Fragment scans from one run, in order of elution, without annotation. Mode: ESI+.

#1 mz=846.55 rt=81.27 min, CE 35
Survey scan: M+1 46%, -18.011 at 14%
strong (>30%): 728.7210 769.6088 772.2761 799.5723 800.9224 808.8263 827.9981 828.7133
medium (5-30%): 683.7275 810.5936

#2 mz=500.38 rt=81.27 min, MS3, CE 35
strong (>30%): 441.3763
weak (<5%): 146.9521 163.1315 181.0656 305.3889 458.6020

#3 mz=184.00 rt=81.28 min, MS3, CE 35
strong (>30%): 85.9817 124.8078
medium (5-30%): 59.9493 166.2527

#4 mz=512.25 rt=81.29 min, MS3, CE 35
strong (>30%): 365.1995
medium (5-30%): 337.2122 494.3058
weak (<5%): 347.2138 484.4115

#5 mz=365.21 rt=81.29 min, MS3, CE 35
strong (>30%): 337.2634
weak (<5%): 190.3517 321.2411

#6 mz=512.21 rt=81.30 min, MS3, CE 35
strong (>30%): 365.2232
medium (5-30%): 337.1495 494.1930
weak (<5%): 319.2753 346.9958

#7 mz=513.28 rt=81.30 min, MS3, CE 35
strong (>30%): 365.1752 366.1430
medium (5-30%): 337.2097 338.1293 495.1791
weak (<5%): 296.1011 319.0867 348.2799 485.4673

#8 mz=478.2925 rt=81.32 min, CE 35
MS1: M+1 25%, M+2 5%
strong (>30%): 337.3947 460.2456
weak (<5%): 263.1795 417.1737

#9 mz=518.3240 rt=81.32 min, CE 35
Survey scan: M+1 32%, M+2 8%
strong (>30%): 500.3752
medium (5-30%): 184.0497

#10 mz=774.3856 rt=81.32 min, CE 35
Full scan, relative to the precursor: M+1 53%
strong (>30%): 365.0662 512.2511
medium (5-30%): 337.1340 347.2136 410.2258 494.3116
weak (<5%): 263.1581 756.4886

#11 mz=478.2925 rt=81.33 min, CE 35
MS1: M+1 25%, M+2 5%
strong (>30%): 338.3750 460.2516 461.2962
medium (5-30%): 337.3546
weak (<5%): 246.3056 264.0947 400.4748 417.0583 418.1765 423.2723

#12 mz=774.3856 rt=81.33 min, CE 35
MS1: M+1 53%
strong (>30%): 365.1405 512.1941 513.3438
medium (5-30%): 337.1437 338.2403 366.2217 410.2010 411.3030
weak (<5%): 347.2293 494.3314

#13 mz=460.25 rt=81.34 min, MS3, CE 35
strong (>30%): 245.3002 263.3019 306.2864 417.1612
medium (5-30%): 155.0296 180.9924 289.3008 293.2508 337.1965 362.2661

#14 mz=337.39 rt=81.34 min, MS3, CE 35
strong (>30%): 137.0460 147.1006 151.1035 163.2757 165.0035 171.2670 203.2649 245.2432 263.3124 319.3020

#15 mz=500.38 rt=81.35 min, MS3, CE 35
strong (>30%): 441.2868
weak (<5%): 145.1317 161.0000 162.9160 180.9509 261.1866 287.3868 305.5305

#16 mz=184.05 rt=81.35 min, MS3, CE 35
strong (>30%): 85.9938
medium (5-30%): 125.0049

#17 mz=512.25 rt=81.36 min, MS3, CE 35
strong (>30%): 365.1711
medium (5-30%): 337.1584 347.2062 494.3034
weak (<5%): 190.0215 427.7472

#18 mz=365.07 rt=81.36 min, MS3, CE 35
strong (>30%): 337.2614
weak (<5%): 189.9125 262.2044

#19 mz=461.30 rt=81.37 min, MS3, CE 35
strong (>30%): 263.1307 264.2305 362.3424 418.1349
medium (5-30%): 246.2527 277.8696 363.7980 397.2894 424.8081 433.3137

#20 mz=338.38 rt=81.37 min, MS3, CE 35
strong (>30%): 105.1362 149.2041 165.9901

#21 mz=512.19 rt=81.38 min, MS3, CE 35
strong (>30%): 365.2056
medium (5-30%): 337.2441 347.1680 494.2628
weak (<5%): 190.0470 393.2263

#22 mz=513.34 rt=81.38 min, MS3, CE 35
strong (>30%): 365.0243 366.1802
medium (5-30%): 337.0930 338.1648 347.1945 495.0362
weak (<5%): 267.2258 371.4462 426.1039 495.6432

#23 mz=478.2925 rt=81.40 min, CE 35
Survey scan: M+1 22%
strong (>30%): 337.3565 460.2237
weak (<5%): 263.2462 417.1897 442.3715 461.2088

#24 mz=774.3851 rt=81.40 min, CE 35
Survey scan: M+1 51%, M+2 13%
strong (>30%): 512.1837 513.2169
medium (5-30%): 337.1570 365.1824 366.1398 410.3123
weak (<5%): 338.2490 411.4339 494.4549 756.3397

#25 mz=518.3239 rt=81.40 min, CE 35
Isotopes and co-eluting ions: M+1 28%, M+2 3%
strong (>30%): 500.4039 501.4814
medium (5-30%): 184.0358
weak (<5%): 240.1601 347.2396 391.8905 470.4004 478.8425 510.0643

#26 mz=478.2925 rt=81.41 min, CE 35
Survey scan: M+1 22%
strong (>30%): 337.3987 338.2929 461.3432
medium (5-30%): 460.7168
weak (<5%): 154.9258 338.9413 358.1991 394.9798 428.8943 470.4515

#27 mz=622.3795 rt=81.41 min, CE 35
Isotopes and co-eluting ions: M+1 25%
strong (>30%): 389.2933 407.2333 425.1443
medium (5-30%): 343.2374 364.1639 371.3756 477.1176 499.2016 507.0723 569.3917

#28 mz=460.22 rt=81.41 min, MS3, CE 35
strong (>30%): 245.2406 263.3169 306.3271 417.1503
medium (5-30%): 155.0432 277.3130 362.6306 442.4145
weak (<5%): 177.1093 337.5295

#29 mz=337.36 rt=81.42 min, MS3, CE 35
strong (>30%): 133.1767 147.1885 161.0612 163.1305 174.9481 189.1810 245.2949 263.1540 301.3246 319.3261

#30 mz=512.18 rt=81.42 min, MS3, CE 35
strong (>30%): 365.1312 494.4240
medium (5-30%): 337.1808 346.8937
weak (<5%): 156.2071 190.1020 412.0628 484.0284

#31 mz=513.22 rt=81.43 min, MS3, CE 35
strong (>30%): 365.3058 366.2555
medium (5-30%): 337.2002 338.1702 495.4492
weak (<5%): 190.1800 190.7808 348.2224 421.6886 485.3775

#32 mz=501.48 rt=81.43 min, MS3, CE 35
strong (>30%): 442.3861
medium (5-30%): 441.4698
weak (<5%): 147.3051 150.0267 169.3783 200.8418 289.9273 315.6835 483.0952

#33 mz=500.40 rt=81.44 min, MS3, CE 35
strong (>30%): 441.2630
medium (5-30%): 442.2525
weak (<5%): 161.9393 163.0058 180.9984 260.4117 287.2332 341.2598 442.9110

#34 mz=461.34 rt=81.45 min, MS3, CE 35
strong (>30%): 155.2558 218.4447 263.2320 264.2769 307.6942 330.0983 376.3265 399.5125 418.0901 452.4360

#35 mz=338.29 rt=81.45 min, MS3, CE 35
strong (>30%): 99.8825 124.8712 148.0493 163.0394 264.3596 272.2444 274.4415 292.6635 308.3718 320.5005

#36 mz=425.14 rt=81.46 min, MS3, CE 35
strong (>30%): 389.4579 407.2747
medium (5-30%): 259.1420 263.0983 279.1956 291.2269 293.2606 305.5562

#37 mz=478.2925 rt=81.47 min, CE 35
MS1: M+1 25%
strong (>30%): 337.3435 460.2502
weak (<5%): 245.1380 417.1652

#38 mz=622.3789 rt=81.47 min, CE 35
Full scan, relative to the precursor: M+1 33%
strong (>30%): 407.1902 425.3455
medium (5-30%): 371.4179 389.4492 424.7180 474.3647 491.5234 586.7082 604.0834 604.8322

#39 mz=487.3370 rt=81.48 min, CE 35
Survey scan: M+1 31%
strong (>30%): 356.1495
medium (5-30%): 468.3187 469.2887
weak (<5%): 328.2087 338.2753 343.4215 369.3219 370.3638 440.2649 441.4709

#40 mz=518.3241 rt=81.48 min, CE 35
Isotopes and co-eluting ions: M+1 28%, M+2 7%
strong (>30%): 184.0910 500.3845 501.4311
weak (<5%): 185.0683 313.2886 345.3235 357.2584 391.1400 478.3364 483.1385

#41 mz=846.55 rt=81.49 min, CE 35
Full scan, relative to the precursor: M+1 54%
strong (>30%): 800.5170 827.6124 828.5236
medium (5-30%): 490.9265 715.4937 754.4421 787.1224 801.9358 811.5140 815.8419

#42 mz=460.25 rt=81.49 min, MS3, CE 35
strong (>30%): 245.1947 263.3487 306.4001 417.2549
medium (5-30%): 155.0225 173.2092 277.4589 278.4509 362.1710 442.4282

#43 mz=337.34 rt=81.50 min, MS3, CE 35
strong (>30%): 121.0555 159.1876 161.0414 188.7510 245.1723 263.1106 319.4775
medium (5-30%): 109.1059 146.8867 213.4414

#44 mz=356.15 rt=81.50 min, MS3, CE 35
strong (>30%): 226.2724 328.1822
medium (5-30%): 244.2232 310.7841 338.2335
weak (<5%): 129.9366 144.0338 172.0320 209.2131 227.3973

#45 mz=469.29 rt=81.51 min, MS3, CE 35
strong (>30%): 286.4535 356.2283 441.2423
medium (5-30%): 272.4574 281.2644 287.1925 338.2698 423.2334 440.1829 451.4090

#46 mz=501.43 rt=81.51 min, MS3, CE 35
strong (>30%): 442.3775
medium (5-30%): 441.3503
weak (<5%): 190.2387 287.3218 356.3191 377.3009

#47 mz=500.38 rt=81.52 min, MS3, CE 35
strong (>30%): 441.3810 442.4059
medium (5-30%): 287.6526 300.6860

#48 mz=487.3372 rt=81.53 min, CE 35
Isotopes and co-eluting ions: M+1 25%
strong (>30%): 356.2495
medium (5-30%): 468.4648 469.3549
weak (<5%): 328.2460 338.3101 369.3341 370.3824 440.3476 441.4174

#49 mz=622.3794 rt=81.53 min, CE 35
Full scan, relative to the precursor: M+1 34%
strong (>30%): 407.2530 425.2342
medium (5-30%): 283.1706 291.2881 343.2365 440.2930 492.5445 523.0574 595.0084 603.5217

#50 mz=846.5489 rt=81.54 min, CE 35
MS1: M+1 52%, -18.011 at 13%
strong (>30%): 541.3644 552.7763 603.4894 720.5021 724.7537 799.5801 828.5908
medium (5-30%): 749.2115 779.9826 810.3422

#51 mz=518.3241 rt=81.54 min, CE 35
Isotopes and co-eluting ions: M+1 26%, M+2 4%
strong (>30%): 500.4219 501.4852
medium (5-30%): 184.0816
weak (<5%): 185.1355 461.2182

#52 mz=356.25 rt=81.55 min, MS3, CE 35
strong (>30%): 328.1300
medium (5-30%): 226.2634 310.8000 338.2180
weak (<5%): 129.9400 144.0774 171.8833 209.1478 225.6199 244.2403

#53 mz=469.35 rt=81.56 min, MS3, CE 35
strong (>30%): 287.2312 338.2322 356.3040 423.2625 441.4200
medium (5-30%): 255.2825 273.5187 286.1579 310.3266 451.1932

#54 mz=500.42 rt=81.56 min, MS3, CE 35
strong (>30%): 441.2727 442.3454
weak (<5%): 144.8300 148.9561 163.1726 171.2810 180.7980 289.5829 305.2474 318.5025

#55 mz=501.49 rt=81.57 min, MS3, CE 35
strong (>30%): 442.3424
medium (5-30%): 318.1899 441.5673 457.6180 494.2943

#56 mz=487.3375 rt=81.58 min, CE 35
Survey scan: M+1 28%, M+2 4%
strong (>30%): 356.1827
medium (5-30%): 469.4296
weak (<5%): 328.2597 338.1555 343.3286 369.4304 370.4146 441.3528 468.3676

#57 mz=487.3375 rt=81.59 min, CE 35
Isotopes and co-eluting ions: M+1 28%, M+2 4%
strong (>30%): 357.2740
medium (5-30%): 356.2079 470.3180
weak (<5%): 328.2930 329.0668 338.3213 371.3343 442.4308 452.1758 469.3009

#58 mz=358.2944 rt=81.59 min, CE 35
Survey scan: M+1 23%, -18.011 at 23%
strong (>30%): 340.2778
medium (5-30%): 341.1597
weak (<5%): 130.0253 227.1251 238.9547 308.8201

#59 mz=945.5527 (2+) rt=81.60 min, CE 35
strong (>30%): 760.8474 772.5071 885.2087 906.3891 1477.4624 1520.6776 1792.0521 1880.0232 1889.1881 1891.5570

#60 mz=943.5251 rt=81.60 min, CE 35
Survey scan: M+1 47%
strong (>30%): 308.9355 699.8533 813.1367 855.8634 870.1476 885.8493 886.6661 924.9530 925.9767 927.8442

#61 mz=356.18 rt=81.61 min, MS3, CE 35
strong (>30%): 328.2269
medium (5-30%): 226.1731 310.9789 338.2756
weak (<5%): 130.0200 191.1736 209.0958 244.1455 310.2878

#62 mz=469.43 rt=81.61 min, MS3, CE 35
strong (>30%): 338.3716 356.2604 441.3932 451.3846
medium (5-30%): 254.4352 286.5724 310.2546 356.8963 423.4710
weak (<5%): 434.3642

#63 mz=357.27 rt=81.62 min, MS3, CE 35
strong (>30%): 329.1699
medium (5-30%): 226.3567 227.2972 311.4054 312.1419 328.1006 339.2446
weak (<5%): 129.9449 209.9808 245.1194

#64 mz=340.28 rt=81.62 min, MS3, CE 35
strong (>30%): 233.3050 251.3012 322.2182
medium (5-30%): 163.1137 201.2654 227.2511 229.2460 242.3409 270.3416 294.2839

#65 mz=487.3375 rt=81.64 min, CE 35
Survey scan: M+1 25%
strong (>30%): 356.1666 357.1616
medium (5-30%): 470.3603
weak (<5%): 329.3022 338.3882 339.2059 369.1818 370.2855 442.4210 469.4369

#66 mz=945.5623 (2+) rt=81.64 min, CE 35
strong (>30%): 701.6851 885.5294 906.5971 908.1168 984.5153 1005.4384 1154.3234 1791.1210 1833.3591 1890.1486

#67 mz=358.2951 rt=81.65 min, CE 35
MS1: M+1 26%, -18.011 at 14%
strong (>30%): 340.2681
medium (5-30%): 227.0489
weak (<5%): 199.1327 329.6906 341.1916

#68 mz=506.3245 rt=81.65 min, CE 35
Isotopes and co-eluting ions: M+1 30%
strong (>30%): 488.3820
medium (5-30%): 184.0639
weak (<5%): 257.8748 322.7978 377.1619 435.2353 461.4228 484.0661 489.2110 496.8288

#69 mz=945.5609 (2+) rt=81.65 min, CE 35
strong (>30%): 1795.0970 1829.1910 1867.6185
medium (5-30%): 849.6402 883.8249 887.8276 1070.4697 1787.6989 1849.6316 1854.1188

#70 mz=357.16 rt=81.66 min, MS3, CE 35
strong (>30%): 329.2344 339.3167
medium (5-30%): 226.2157 227.2747 311.4917 328.5005
weak (<5%): 130.0266 171.9300 244.2915 312.2533

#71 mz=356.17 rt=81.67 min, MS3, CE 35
strong (>30%): 328.2069
medium (5-30%): 226.1458 244.1929 310.8876 338.1968
weak (<5%): 130.0574 209.0923

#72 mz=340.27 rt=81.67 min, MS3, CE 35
strong (>30%): 233.4254 251.1975 256.2781 294.3518 322.3253
medium (5-30%): 109.1842 141.8374 163.0774 228.2747 312.2833

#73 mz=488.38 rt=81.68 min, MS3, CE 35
strong (>30%): 429.3036
weak (<5%): 163.1348 166.1802 175.2268 275.3615 305.1475 353.4877 470.6155

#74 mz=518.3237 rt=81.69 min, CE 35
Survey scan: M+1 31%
strong (>30%): 500.3668
medium (5-30%): 183.9914
weak (<5%): 377.2898 469.1636

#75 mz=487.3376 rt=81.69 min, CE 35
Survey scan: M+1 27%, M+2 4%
strong (>30%): 356.3228 357.2974
medium (5-30%): 329.1381 470.4780
weak (<5%): 310.9866 358.7797 442.4036 452.2570 457.2550 469.8393

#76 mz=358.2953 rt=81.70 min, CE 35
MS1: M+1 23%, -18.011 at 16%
strong (>30%): 340.3068
medium (5-30%): 227.0294
weak (<5%): 211.1257 228.2800 315.1649 341.0099 349.1247

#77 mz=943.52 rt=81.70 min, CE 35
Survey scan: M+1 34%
strong (>30%): 641.3041 751.0637 796.4972 812.3240 859.4554 889.4541 892.9805 924.8762 925.7638 931.2154

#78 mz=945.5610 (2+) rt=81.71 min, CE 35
strong (>30%): 906.3936 908.0397 927.6764 1005.3795 1118.5594 1862.2323
medium (5-30%): 885.6265 909.5804 984.0710 1867.5021

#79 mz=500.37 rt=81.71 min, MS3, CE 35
strong (>30%): 441.3166
weak (<5%): 160.8994 163.0193 180.7392 183.2196 221.9796 261.4576 289.4948 442.0006 482.4839

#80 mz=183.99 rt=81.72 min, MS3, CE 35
strong (>30%): 85.8872
medium (5-30%): 124.8612
weak (<5%): 59.6684 135.5028

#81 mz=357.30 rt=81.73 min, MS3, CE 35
strong (>30%): 328.6844 329.2997
medium (5-30%): 131.0006 144.1420 209.9324 226.0748 227.2297 244.2687 311.9215 339.1073

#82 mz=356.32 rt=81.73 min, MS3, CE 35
strong (>30%): 226.1576 310.9030 327.4507 328.3282 338.2706
medium (5-30%): 85.9595 244.1626

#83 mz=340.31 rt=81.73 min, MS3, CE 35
strong (>30%): 233.3555 251.2170 322.3664
medium (5-30%): 137.0135 163.0606 177.2350 242.0641 284.2044 294.2924 312.2926

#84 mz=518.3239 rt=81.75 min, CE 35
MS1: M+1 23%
strong (>30%): 500.3939
medium (5-30%): 184.0217

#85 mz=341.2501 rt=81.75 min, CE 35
strong (>30%): 323.2907
medium (5-30%): 247.1992
weak (<5%): 120.9665 147.0455 161.1855 203.0951 245.0813 271.1204 299.2397 305.1542

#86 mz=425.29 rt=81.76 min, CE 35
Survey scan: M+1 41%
strong (>30%): 263.2870 371.4287 389.4723 407.3476
medium (5-30%): 245.2241 261.2686 331.3862 353.6791 361.2952 406.4956

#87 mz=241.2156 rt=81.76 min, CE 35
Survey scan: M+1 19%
strong (>30%): 223.1181
medium (5-30%): 156.9740 171.0218 195.0445 205.0737
weak (<5%): 123.0799 140.8767 185.1170 199.1167 213.1105

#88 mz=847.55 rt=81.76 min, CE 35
strong (>30%): 575.3566 793.7802 797.6500 820.0508 828.1351 829.4850
medium (5-30%): 515.3232 676.1610 725.6868 824.6095

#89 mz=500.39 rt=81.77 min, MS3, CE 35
strong (>30%): 441.3604
weak (<5%): 163.0337 181.1717 213.3777 305.4110 402.3926

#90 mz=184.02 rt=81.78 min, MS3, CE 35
strong (>30%): 86.0088
medium (5-30%): 59.7516 125.1107 166.0337

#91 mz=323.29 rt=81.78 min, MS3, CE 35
strong (>30%): 245.3473 247.3084 305.2496
medium (5-30%): 149.1883 163.1345 169.0410 182.9967 197.1180 281.3139 287.3188

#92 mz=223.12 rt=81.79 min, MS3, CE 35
strong (>30%): 205.2241
medium (5-30%): 149.0905
weak (<5%): 94.9216 109.0227 122.9954 139.1043 151.1111 167.1441 178.8405 195.0225

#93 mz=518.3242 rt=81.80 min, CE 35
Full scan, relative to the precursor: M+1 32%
strong (>30%): 500.4253
medium (5-30%): 184.0192

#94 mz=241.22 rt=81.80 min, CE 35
strong (>30%): 223.1458
medium (5-30%): 157.0802 171.0582 185.0409 195.1588 205.1201
weak (<5%): 115.0054 123.0396 129.0047 143.0994

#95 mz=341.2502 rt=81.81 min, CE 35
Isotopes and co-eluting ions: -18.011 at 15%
strong (>30%): 323.2568
weak (<5%): 108.8681 121.0315 137.1094 156.9730 161.1140 203.1071 231.1266 247.2740 271.2114

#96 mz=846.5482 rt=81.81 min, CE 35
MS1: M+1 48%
strong (>30%): 746.1312 799.0013 828.5314 829.4745 830.4390
medium (5-30%): 650.3215 659.5537 729.6502 730.4852 782.0909

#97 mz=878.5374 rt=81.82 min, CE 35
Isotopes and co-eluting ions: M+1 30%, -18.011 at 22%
strong (>30%): 716.4619 831.7818 860.5422
medium (5-30%): 618.5333 688.5495 728.6700 763.6276 778.7643 790.5355 859.6860

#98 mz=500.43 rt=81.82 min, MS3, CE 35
strong (>30%): 441.3707
weak (<5%): 165.9402 184.9194 214.8794 305.4102 336.3203

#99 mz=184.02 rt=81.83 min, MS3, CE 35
strong (>30%): 86.1358 124.9293

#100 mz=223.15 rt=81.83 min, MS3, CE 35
strong (>30%): 205.2047
weak (<5%): 99.0369 109.0934 123.1463 124.9577 135.1223 136.9851 149.0574 163.2776 165.1882

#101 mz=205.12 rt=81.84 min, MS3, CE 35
strong (>30%): 135.1057 149.0943 163.0683
medium (5-30%): 83.1298 92.9562 107.0889 109.0644 121.0048 123.0939 177.2065

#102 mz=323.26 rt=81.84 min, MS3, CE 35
strong (>30%): 305.2131
medium (5-30%): 135.1093 168.8954 183.1238 209.0387 245.1595 247.1885 253.3152 281.2450 295.2578

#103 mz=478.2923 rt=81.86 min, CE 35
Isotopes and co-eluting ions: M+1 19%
strong (>30%): 337.3307 460.3396
medium (5-30%): 459.6521
weak (<5%): 163.1958 263.2034 417.1208 450.1985

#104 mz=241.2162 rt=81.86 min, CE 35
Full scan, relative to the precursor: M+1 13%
strong (>30%): 223.2005
medium (5-30%): 171.0296 205.1803
weak (<5%): 124.9660 138.9877 142.8865 153.1219 156.9138 185.0721 195.2420

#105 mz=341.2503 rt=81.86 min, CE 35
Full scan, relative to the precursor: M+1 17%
strong (>30%): 323.3741
medium (5-30%): 247.2973
weak (<5%): 135.1230 146.9608 149.0364 169.0622 187.0230 203.1024 245.1824 305.2521

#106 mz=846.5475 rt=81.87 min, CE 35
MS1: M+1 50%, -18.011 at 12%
strong (>30%): 495.4658 630.6332 661.5407 673.0654 685.1375 718.2760 747.4764 800.9575 828.9058 829.6262

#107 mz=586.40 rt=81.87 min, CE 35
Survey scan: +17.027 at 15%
strong (>30%): 245.2567 342.2770 455.1874 567.5562 568.3878
medium (5-30%): 436.9053 537.1319 542.1380 564.3554 569.3731

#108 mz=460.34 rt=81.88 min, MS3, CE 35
strong (>30%): 245.1865 263.2696 417.1010
medium (5-30%): 154.9524 193.3549 259.3109 271.2516 306.5152 348.6045 442.5255

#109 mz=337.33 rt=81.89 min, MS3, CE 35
strong (>30%): 128.9157 147.0227 151.1188 162.8624 175.2047 207.2440 221.2639 245.3233 263.2568 277.3829

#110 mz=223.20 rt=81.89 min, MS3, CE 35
strong (>30%): 205.1298
medium (5-30%): 149.0677
weak (<5%): 108.9918 123.0734 135.1211 139.0011 151.0988 163.0405 165.0603 179.0842

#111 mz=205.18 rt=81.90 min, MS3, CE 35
strong (>30%): 135.1560 149.1333 163.0425
medium (5-30%): 93.0587 108.9386 120.9452 122.9103
weak (<5%): 111.2053 145.2220

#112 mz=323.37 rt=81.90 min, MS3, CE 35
strong (>30%): 245.3056 247.2997 305.3971
medium (5-30%): 106.9123 169.0659 183.1552 191.1487 197.1860 239.3849 295.1369

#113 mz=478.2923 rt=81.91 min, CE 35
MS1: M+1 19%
strong (>30%): 337.2598 460.2276
weak (<5%): 263.1985 417.1365 461.4654

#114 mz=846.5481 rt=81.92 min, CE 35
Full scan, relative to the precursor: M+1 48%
strong (>30%): 688.6285 799.8939 828.6114
medium (5-30%): 599.4931 685.5741 687.6855 707.0418 772.1683 783.4379 800.6633

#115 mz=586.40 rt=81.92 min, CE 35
strong (>30%): 245.1447 342.1636 455.0156 568.0925
medium (5-30%): 324.1955 406.0850 424.5177 550.4782 553.6520 569.1519

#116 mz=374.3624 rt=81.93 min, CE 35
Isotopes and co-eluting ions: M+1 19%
strong (>30%): 326.3811 356.3822
medium (5-30%): 338.3900
weak (<5%): 122.1048 227.1506 262.1228 280.1018 312.3628 318.1452 342.9137

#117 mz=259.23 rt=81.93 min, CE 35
strong (>30%): 231.1599 240.9855
medium (5-30%): 127.0800 156.1481 159.0228 173.1055 179.2087 199.1841 213.0297 241.9135

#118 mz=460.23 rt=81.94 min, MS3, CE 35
strong (>30%): 245.3558 263.2741 417.2398
medium (5-30%): 155.0260 164.5727 271.1664 289.3172 306.4975 348.2049 442.3161

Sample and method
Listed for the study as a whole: food metagenome, blank sample
Instrument: LTQ-FT (Thermo Fisher Scientific)
This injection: organism: food metagenome; food: Natto
Project: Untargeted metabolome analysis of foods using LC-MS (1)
